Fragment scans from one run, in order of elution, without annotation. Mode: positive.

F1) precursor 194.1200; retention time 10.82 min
TALL (>25%): 135.0446, 194.1178
MEDIUM (5-25%): 58.0657, 87.9769, 135.0534, 187.8658
SHORT (<5%): 53.9190, 54.0633, 177.9025

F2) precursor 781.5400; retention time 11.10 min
TALL (>25%): 87.9771, 173.9886, 215.9995
MEDIUM (5-25%): 91.9095
SHORT (<5%): 62.0172, 67.0562, 105.9185, 163.9774, 212.9442, 264.2685, 277.7184, 721.9423

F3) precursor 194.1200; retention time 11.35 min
TALL (>25%): 135.0440, 194.1165
MEDIUM (5-25%): 58.0658, 111.9159, 115.1146, 155.9798

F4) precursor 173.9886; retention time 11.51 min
TALL (>25%): 118.9674
MEDIUM (5-25%): 141.8777

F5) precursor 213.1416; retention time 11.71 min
TALL (>25%): 145.0431, 213.1418
MEDIUM (5-25%): 129.0479, 195.1317, 197.1106
SHORT (<5%): 51.0209, 67.8819, 177.0460

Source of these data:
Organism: Mus musculus
Mass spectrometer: Q Exactive
Preparation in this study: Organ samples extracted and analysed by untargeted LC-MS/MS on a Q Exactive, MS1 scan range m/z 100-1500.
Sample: sex: female; material: brain
Title: ABX 3D Mouse Plates 22-28
